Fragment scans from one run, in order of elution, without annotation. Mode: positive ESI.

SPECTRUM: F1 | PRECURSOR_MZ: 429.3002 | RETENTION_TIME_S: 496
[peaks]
119.085   9
139.045   12
174.134   8
185.092   8
268.164   9
324.331   13
327.199   8
382.206   8
427.271   10
429.299   100

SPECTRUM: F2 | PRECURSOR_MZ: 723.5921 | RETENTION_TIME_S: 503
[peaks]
365.277   5
367.292   30
368.294   10
370.281   2
370.780   2
376.282   3
379.292   100
380.295   29
381.295   5

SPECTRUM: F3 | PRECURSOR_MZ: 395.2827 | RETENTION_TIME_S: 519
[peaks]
116.974   40
170.997   45
172.993   25
173.013   25
174.994   62
185.014   22
189.010   41
199.003   23
199.025   23
395.284   100

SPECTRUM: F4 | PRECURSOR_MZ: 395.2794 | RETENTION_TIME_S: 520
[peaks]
131.005   22
158.996   22
173.015   31
174.992   54
176.987   18
185.009   29
189.007   27
199.027   18
285.243   30
395.278   100

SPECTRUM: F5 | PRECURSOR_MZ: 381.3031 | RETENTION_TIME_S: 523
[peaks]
132.997   33
153.023   59
155.022   29
156.982   28
170.997   27
174.991   57
176.991   31
184.989   40
185.013   62
381.306   100

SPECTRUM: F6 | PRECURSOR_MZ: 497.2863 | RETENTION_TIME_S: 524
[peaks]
157.971   5
188.946   5
219.122   5
441.224   44
441.275   4
494.574   7
495.316   17
495.377   10
495.581   5
497.286   100

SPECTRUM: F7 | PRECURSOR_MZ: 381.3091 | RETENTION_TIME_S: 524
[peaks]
131.004   46
157.022   36
170.999   77
174.996   58
181.059   39
185.019   100
189.011   50
191.007   37
199.032   51
381.308   74

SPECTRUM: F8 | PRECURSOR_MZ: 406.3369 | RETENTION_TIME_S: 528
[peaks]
192.144   9
194.110   9
266.181   10
321.219   9
322.217   10
339.226   19
360.329   100
361.333   20
362.334   11
406.335   50

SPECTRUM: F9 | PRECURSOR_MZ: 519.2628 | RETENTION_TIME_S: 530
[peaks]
162.911   10
216.136   7
363.177   9
378.283   6
381.301   16
382.306   6
415.280   9
446.495   8
517.348   8
519.262   100

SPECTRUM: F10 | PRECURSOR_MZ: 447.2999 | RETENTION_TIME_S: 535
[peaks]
81.075   8
82.945   9
184.945   15
195.096   8
205.032   10
337.267   20
366.982   8
395.386   11
440.244   9
447.299   100

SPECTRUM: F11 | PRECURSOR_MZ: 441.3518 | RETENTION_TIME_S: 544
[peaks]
76.092   11
146.907   11
147.112   11
186.017   11
186.221   10
283.178   10
381.264   11
428.231   13
438.497   16
441.353   100

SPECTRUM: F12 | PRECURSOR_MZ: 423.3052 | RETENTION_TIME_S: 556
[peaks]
116.973   6
144.997   4
145.084   8
167.035   5
173.010   7
174.990   8
185.010   8
313.272   17
314.269   5
423.304   100

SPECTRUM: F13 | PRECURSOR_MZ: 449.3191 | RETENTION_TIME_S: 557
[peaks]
117.088   8
134.070   8
151.112   7
173.112   9
219.207   7
221.112   8
311.258   18
339.161   7
388.358   8
449.319   100

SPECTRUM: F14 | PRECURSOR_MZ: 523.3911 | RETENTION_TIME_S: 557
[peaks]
229.178   18
265.172   22
267.188   10
293.200   13
295.217   8
321.202   8
520.256   9
521.251   12
521.376   93
523.391   100

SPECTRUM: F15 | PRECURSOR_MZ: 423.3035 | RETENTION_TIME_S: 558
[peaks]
95.084   9
145.085   6
152.998   5
158.973   6
171.034   5
174.990   10
185.011   6
189.001   11
313.269   20
423.302   100

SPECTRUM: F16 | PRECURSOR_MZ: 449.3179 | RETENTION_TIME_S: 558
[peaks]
81.072   7
107.085   7
117.094   6
165.090   8
173.114   9
192.982   6
284.059   6
311.251   12
447.280   6
449.319   100

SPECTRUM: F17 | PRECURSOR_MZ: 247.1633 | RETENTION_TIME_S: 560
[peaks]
105.860   8
107.055   11
121.013   8
124.085   100
125.089   11
132.042   8
148.085   37
149.971   8
189.106   12
221.190   9

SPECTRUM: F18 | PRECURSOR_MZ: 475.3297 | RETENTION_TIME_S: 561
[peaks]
75.093   4
139.117   4
233.061   4
251.046   5
300.076   4
307.101   8
355.197   4
363.160   9
408.216   4
475.329   100

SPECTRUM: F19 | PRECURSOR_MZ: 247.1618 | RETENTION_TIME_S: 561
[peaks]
83.057   8
102.091   7
107.058   13
124.084   100
148.084   62
149.085   8
154.073   8
165.111   19
222.190   7
237.074   7

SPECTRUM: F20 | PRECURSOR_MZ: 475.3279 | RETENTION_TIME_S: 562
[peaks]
159.109   5
173.133   6
251.041   13
269.069   5
307.103   13
337.260   8
363.168   10
364.161   8
473.326   5
475.327   100

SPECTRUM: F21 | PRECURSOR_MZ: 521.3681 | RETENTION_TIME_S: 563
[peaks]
161.094   9
168.896   9
255.135   9
265.172   24
349.228   23
353.037   9
477.814   9
519.069   10
519.250   25
521.369   100

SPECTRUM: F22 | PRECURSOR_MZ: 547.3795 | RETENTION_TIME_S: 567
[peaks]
91.050   12
97.102   12
165.045   13
184.892   17
263.146   13
295.081   11
319.219   22
545.344   20
545.388   21
547.379   100

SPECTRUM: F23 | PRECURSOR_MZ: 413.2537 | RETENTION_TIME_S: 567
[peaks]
111.037   12
143.044   11
184.889   14
189.010   18
301.132   67
301.180   16
410.458   27
411.331   14
411.465   22
413.253   100

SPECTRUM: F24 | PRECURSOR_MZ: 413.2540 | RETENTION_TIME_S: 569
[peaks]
119.080   30
146.070   11
171.001   13
189.010   28
274.092   11
301.130   69
302.132   17
411.237   15
411.460   35
413.252   100

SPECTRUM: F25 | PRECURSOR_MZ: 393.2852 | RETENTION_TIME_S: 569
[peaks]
149.019   100
150.021   16
167.036   8
247.949   5
303.221   5
349.229   6
391.194   6
391.234   6
391.276   7
393.288   12

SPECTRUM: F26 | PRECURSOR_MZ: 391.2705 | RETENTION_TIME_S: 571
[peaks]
121.023   13
131.078   11
149.020   100
153.010   12
189.116   10
271.092   11
281.159   17
343.159   11
389.240   38
391.271   22

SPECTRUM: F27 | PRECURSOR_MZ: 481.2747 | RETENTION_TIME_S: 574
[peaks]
219.049   13
237.991   14
262.247   14
263.233   15
313.308   14
358.243   13
376.283   13
436.216   13
478.326   14
481.275   100

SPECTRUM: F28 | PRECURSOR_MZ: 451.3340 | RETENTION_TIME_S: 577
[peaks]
101.067   11
107.083   9
147.115   9
191.178   10
240.230   14
257.133   9
271.266   16
374.825   11
415.091   12
451.335   100

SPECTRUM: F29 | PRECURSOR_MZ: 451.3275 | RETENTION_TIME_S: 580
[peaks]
95.083   6
206.999   6
229.171   12
251.160   7
255.208   6
257.207   11
279.181   8
449.195   11
449.279   10
451.326   100

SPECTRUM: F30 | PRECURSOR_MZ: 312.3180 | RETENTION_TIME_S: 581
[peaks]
98.978   21
116.101   18
130.125   18
133.000   11
137.058   10
138.091   10
209.196   10
272.162   10
310.305   18
312.317   100

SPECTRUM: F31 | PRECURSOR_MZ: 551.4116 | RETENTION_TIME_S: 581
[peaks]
118.071   9
171.968   9
173.039   9
229.174   10
254.243   10
279.191   10
293.200   33
294.206   18
549.399   100
551.412   73

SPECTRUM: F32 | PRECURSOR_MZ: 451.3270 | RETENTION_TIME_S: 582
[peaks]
105.079   7
201.173   5
229.064   5
229.172   15
251.159   7
257.201   16
315.169   5
379.246   5
449.186   6
451.326   100

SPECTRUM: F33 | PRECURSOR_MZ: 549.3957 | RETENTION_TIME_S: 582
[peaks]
123.119   15
244.969   12
267.189   12
283.137   12
293.201   28
321.220   14
351.238   17
424.652   12
547.411   12
549.395   100

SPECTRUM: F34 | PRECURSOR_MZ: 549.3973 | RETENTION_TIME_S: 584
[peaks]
177.129   9
228.920   8
258.208   11
277.208   9
285.233   13
301.132   12
349.219   10
545.904   9
546.378   10
549.396   100

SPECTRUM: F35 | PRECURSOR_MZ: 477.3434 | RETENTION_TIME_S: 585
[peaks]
94.072   11
95.081   14
107.081   14
109.101   13
251.044   14
302.082   10
337.269   10
475.306   10
475.398   11
477.343   100

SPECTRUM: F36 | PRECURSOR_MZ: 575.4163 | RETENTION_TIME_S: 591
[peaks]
90.974   7
215.063   7
246.106   6
257.207   10
319.190   8
319.219   24
320.220   10
406.259   6
573.400   10
575.416   100

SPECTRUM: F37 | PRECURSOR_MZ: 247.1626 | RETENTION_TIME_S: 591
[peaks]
107.056   12
124.085   100
125.094   8
148.087   16
148.107   8
149.087   7
162.042   13
165.111   8
203.124   8
229.088   8

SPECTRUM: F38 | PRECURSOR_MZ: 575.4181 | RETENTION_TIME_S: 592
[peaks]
115.074   7
257.208   17
299.193   7
319.219   30
320.224   15
373.227   7
375.244   11
573.386   13
573.714   6
575.417   100

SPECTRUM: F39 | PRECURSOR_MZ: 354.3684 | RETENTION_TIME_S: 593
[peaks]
100.072   5
102.088   9
130.121   5
144.133   5
159.117   5
172.170   6
284.290   46
285.296   9
296.146   5
354.368   100

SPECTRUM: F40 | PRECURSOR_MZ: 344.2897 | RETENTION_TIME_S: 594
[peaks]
91.054   8
97.965   8
124.080   8
135.080   9
217.942   8
219.963   7
328.257   11
329.263   7
330.262   8
344.288   100

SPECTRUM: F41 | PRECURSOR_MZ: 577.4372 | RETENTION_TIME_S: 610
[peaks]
147.111   13
257.205   10
265.173   12
293.207   25
321.233   15
327.224   9
349.231   9
377.264   9
531.409   9
577.438   100

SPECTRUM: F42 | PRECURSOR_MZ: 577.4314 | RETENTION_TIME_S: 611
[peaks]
172.110   10
194.123   9
265.169   12
295.213   12
321.237   27
322.233   15
365.145   10
475.260   9
575.402   20
577.431   100

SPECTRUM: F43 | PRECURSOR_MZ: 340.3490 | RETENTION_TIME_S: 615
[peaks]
103.094   11
116.108   12
130.066   10
130.119   11
135.122   13
174.102   12
238.167   12
296.289   11
338.330   14
340.349   100

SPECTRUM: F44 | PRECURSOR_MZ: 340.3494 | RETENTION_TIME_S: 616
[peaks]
88.078   12
102.087   22
109.096   16
112.119   14
140.138   16
201.085   12
274.094   13
295.113   15
338.340   23
340.348   100

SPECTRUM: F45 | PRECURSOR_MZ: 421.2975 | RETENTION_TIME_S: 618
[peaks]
149.019   12
242.033   13
309.177   29
310.178   14
321.140   13
322.143   14
365.239   38
366.252   19
419.262   15
421.299   100

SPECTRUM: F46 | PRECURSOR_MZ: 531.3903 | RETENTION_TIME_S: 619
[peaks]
81.069   12
110.100   12
229.175   22
253.121   12
337.279   13
489.813   12
507.842   16
529.358   12
529.450   23
531.387   100

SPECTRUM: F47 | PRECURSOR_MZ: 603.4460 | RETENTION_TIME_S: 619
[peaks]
99.083   6
265.170   14
305.204   7
319.220   36
319.708   7
320.220   7
323.212   8
375.243   12
601.455   7
603.446   100

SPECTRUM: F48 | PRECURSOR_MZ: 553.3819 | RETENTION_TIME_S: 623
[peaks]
148.991   4
180.956   4
263.197   9
264.197   4
312.176   3
313.176   100
314.180   19
315.175   7
551.351   5
553.380   69

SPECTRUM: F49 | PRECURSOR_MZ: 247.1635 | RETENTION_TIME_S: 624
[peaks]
95.080   14
102.092   10
106.087   10
107.059   11
116.995   8
124.085   100
125.087   10
126.103   8
131.076   11
148.084   28

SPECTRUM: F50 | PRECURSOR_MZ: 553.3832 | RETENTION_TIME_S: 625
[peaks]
263.195   7
264.196   2
312.166   6
313.177   100
314.179   18
315.175   7
550.442   3
553.383   47

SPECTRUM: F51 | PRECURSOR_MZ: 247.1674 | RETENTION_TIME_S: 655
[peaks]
107.059   9
124.087   100
125.092   15
135.977   7
140.057   7
148.084   29
148.114   8
159.861   7
165.111   7
203.057   7

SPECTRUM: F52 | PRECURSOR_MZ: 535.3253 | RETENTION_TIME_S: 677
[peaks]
177.018   13
181.955   10
262.858   9
278.111   10
299.213   9
532.328   9
532.369   9
533.324   19
533.404   9
535.325   100

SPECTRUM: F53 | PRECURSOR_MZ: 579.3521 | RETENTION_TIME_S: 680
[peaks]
81.068   9
175.145   10
203.040   13
229.020   9
243.052   12
297.225   9
323.123   9
327.285   12
533.411   10
579.354   100

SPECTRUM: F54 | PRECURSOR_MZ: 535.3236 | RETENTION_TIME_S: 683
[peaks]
130.156   8
155.028   9
183.064   8
399.799   8
441.796   10
443.350   11
449.220   8
474.734   11
511.296   13
535.326   100

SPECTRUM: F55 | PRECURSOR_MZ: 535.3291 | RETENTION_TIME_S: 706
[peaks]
196.958   7
199.056   7
201.893   8
233.086   8
343.224   13
417.221   8
431.071   7
453.781   10
533.228   7
535.331   100

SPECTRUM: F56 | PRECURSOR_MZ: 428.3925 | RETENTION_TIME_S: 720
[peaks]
89.103   7
90.983   7
91.073   7
226.954   7
241.087   7
255.059   7
276.737   8
318.207   7
353.723   7
428.393   100

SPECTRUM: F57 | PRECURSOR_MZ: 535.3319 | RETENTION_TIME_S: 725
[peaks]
172.868   14
184.987   16
215.971   14
307.201   13
336.804   13
344.233   21
409.194   14
441.836   13
472.731   14
535.330   100

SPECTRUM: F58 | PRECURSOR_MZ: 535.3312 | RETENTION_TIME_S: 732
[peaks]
156.043   11
227.095   11
232.117   14
400.157   9
415.191   10
417.162   9
441.801   11
509.312   10
533.412   10
535.331   100

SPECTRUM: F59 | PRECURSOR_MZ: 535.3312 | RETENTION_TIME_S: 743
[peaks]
170.060   10
183.066   11
217.051   11
255.063   10
374.235   11
443.988   13
444.273   15
532.231   10
533.317   10
535.333   100

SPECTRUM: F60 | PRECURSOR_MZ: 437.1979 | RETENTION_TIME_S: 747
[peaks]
90.980   11
140.003   12
148.994   14
171.999   10
197.068   11
207.107   13
325.218   15
327.232   19
435.181   11
437.201   100

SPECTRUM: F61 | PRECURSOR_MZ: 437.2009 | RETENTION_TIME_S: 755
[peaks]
131.089   13
159.007   12
187.028   11
249.167   12
255.076   13
312.100   11
325.215   16
327.232   17
435.334   17
437.199   100

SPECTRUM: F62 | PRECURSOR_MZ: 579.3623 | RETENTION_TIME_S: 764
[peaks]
90.975   10
288.112   11
324.240   10
329.245   10
367.807   10
373.236   9
487.108   9
531.332   12
550.578   10
579.361   100

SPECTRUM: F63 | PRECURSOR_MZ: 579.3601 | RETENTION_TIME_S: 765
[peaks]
148.989   16
158.974   14
193.007   17
241.042   20
249.001   13
327.233   25
361.192   14
373.237   18
573.000   15
579.360   100

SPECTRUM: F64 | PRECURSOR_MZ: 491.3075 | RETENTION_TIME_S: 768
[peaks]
203.999   17
219.063   17
221.009   18
274.129   19
290.791   17
307.056   18
315.197   30
327.237   19
470.946   22
491.305   100

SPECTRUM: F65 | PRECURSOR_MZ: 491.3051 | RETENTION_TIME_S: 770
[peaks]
184.898   9
193.010   9
198.999   9
213.018   10
215.797   10
356.141   11
379.206   11
489.309   22
489.358   9
491.309   100

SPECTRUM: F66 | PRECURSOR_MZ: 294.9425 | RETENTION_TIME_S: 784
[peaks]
115.965   100
116.972   33
117.960   79
117.980   13
119.958   17
133.976   31
135.974   17
158.966   18
185.971   13
229.957   17

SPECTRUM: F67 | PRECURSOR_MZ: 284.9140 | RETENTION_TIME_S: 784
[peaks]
115.967   47
117.963   30
192.877   100
210.887   30
215.891   41
220.870   50
228.898   73
230.873   34
233.907   32
238.881   51

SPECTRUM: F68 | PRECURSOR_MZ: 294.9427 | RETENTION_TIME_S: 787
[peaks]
115.964   100
117.961   69
118.958   12
119.956   12
135.127   9
135.970   16
140.991   9
158.967   13
211.949   19
229.957   16

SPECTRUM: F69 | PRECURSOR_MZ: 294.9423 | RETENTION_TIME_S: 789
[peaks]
108.965   10
115.966   100
117.961   43
118.962   11
119.958   19
125.968   8
133.975   16
135.927   10
135.971   15
211.951   9

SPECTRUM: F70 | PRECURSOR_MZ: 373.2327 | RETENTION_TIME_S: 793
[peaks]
118.975   12
190.994   13
198.013   14
199.010   12
222.889   12
325.213   18
327.229   100
328.231   23
371.185   22
371.213   23

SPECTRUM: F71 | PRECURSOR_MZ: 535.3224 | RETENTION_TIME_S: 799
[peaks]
156.952   14
190.008   12
191.114   16
199.060   26
271.154   13
428.306   14
442.792   14
445.218   12
459.816   14
535.329   100

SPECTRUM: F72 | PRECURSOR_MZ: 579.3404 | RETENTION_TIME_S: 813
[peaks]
90.974   10
172.041   10
220.999   12
231.058   9
307.141   9
327.220   27
373.226   23
383.302   10
515.053   10
579.344   100

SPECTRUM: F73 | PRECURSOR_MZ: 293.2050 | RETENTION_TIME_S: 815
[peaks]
76.929   11
115.962   100
117.958   65
118.961   10
119.955   9
133.972   33
158.970   9
213.937   19
215.192   10
229.964   12

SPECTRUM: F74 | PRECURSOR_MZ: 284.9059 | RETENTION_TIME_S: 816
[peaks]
115.963   73
116.970   31
192.871   100
194.866   34
210.882   54
215.887   30
228.890   36
233.897   35
235.890   47
238.875   30

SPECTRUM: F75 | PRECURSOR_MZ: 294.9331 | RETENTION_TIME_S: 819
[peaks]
115.962   70
116.969   12
117.957   100
119.953   23
133.971   16
135.968   13
158.962   9
161.966   11
229.951   17
293.209   9

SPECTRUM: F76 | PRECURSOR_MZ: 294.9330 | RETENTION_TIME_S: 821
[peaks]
115.962   100
116.970   33
117.958   79
119.952   40
129.073   12
133.973   24
211.938   15
229.950   45
231.949   15
247.966   15

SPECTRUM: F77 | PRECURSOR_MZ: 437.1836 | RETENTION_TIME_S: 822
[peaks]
90.973   13
105.067   14
162.999   15
170.995   14
191.022   14
233.003   27
255.047   23
327.220   14
435.311   19
437.183   100

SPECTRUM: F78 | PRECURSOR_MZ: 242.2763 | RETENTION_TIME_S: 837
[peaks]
100.107   26
112.903   13
130.159   13
142.154   100
143.160   16
186.217   41
187.217   12
198.218   12
226.166   13
242.278   78

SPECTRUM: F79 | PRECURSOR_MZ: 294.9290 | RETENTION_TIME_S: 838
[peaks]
115.960   100
116.967   18
117.955   33
118.964   12
122.102   11
133.971   16
158.076   11
158.957   16
172.083   12
254.134   11

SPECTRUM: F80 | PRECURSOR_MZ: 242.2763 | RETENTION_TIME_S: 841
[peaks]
100.109   36
128.140   6
130.155   15
142.155   90
143.157   11
184.200   28
185.203   7
186.216   46
187.219   7
242.277   100

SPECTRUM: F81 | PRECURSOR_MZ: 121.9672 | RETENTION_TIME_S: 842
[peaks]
83.060   64
93.980   48
94.063   44
106.066   49
107.061   100
108.047   56
119.054   51
121.967   66

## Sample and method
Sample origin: Homo sapiens
MS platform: maXis
Preparation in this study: Breast milk extracted with different solvents; C18 reversed-phase UHPLC, Bruker maXis Impact, positive mode LC-MS/MS.
Method: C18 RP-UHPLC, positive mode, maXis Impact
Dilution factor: 1
Material: breast milk
Data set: Breast Milk metabolomics - Solvent Screen
Tags: Breast Milk
